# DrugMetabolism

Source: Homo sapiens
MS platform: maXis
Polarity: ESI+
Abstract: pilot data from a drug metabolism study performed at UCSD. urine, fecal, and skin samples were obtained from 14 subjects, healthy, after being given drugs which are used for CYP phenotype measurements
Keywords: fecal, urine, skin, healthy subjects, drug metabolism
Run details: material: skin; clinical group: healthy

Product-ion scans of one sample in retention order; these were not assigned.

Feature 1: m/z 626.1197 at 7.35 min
87.0370 109
108.0819 246
117.0869 333
137.1030 150
166.1252 131
175.1306 251
233.1740 153
622.0280 108
623.0307 999
624.0363 255

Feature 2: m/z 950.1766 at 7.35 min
175.1292 635
186.1210 640
244.1649 999
273.1863 899
302.2052 767
331.2299 599
505.3378 576
563.3821 849
679.4573 705
737.5043 814

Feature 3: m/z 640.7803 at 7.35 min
117.0888 268
157.1183 179
186.1264 233
267.1759 268
331.2192 198
380.2426 154
409.2639 276
467.3064 373
637.5357 999
638.5327 600

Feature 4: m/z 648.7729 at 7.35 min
99.0757 269
117.0864 539
175.1303 369
195.1448 176
233.1767 200
262.1946 138
325.2212 140
337.1062 804
621.4214 146
648.7749 999

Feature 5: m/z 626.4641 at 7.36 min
99.0749 118
108.0807 156
117.0869 336
137.1023 170
166.1250 174
175.1309 370
233.1758 127
291.2171 129
623.0328 999
624.0334 229

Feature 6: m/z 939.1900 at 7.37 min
101.0910 243
108.0802 277
115.0701 343
117.0847 689
159.1345 261
175.1299 653
233.1715 999
262.1948 251
291.2158 403
320.2379 273

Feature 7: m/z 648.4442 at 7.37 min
99.0750 89
101.0923 63
108.0806 169
117.0867 88
137.1012 57
175.1287 203
204.1536 82
337.1050 369
438.2917 70
648.4407 999

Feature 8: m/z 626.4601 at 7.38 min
99.0745 186
108.0801 392
115.0682 186
117.0869 549
137.1016 256
166.1243 177
175.1308 383
233.1729 381
623.0314 999
624.0410 257

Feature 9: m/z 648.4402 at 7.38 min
99.0752 79
117.0858 234
137.1023 100
166.1214 65
175.1309 151
186.1207 74
233.1743 153
337.1049 229
505.3386 68
648.4415 999

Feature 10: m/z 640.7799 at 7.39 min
247.8260 510
267.1754 463
409.2667 330
438.2901 460
447.2879 243
467.3079 276
467.8067 249
496.3259 262
637.5385 999
638.5439 586

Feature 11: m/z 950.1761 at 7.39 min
101.0900 523
175.1307 639
244.1643 926
273.1865 999
302.2081 618
331.2262 563
621.4119 636
679.4598 610
737.5034 855
795.5434 589

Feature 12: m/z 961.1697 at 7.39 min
117.0850 15
159.1290 14
621.4165 20
679.4545 15
795.5413 17
958.1910 42
958.6901 73
959.1879 49
959.6537 16
961.1664 999

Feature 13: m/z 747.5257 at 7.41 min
101.0920 144
117.0866 153
207.1443 160
233.1710 140
255.2307 136
744.8389 359
745.1827 198
745.5238 320
745.8519 129
747.5208 999

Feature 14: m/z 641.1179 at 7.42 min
117.0850 558
175.1299 545
247.8256 752
286.8600 583
409.2661 816
438.2903 520
467.3048 574
467.8076 594
637.5374 999
638.5386 597

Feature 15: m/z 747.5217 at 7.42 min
101.0914 121
133.0819 107
159.1341 132
207.1469 168
283.2624 151
744.8370 388
745.1751 297
745.5303 159
745.8416 121
747.5227 999

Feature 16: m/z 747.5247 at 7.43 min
117.0845 95
159.1337 78
217.1796 130
233.1740 125
744.5058 222
744.8406 309
745.0441 106
745.1783 526
745.5154 320
747.5234 999

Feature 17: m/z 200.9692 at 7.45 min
101.9355 65
143.9697 68
153.9567 119
155.9757 116
156.9723 68
159.9436 320
177.9527 260
187.9639 158
188.9655 68
200.9694 999

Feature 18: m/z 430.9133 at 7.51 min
90.9704 224
158.9611 496
173.0562 45
176.9732 50
226.9501 999

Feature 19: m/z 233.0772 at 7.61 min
150.9360 56
167.9498 55
168.9434 107
169.9572 44
173.8656 38
181.0416 40
190.9832 59
209.0299 51
218.0703 45
233.0764 999
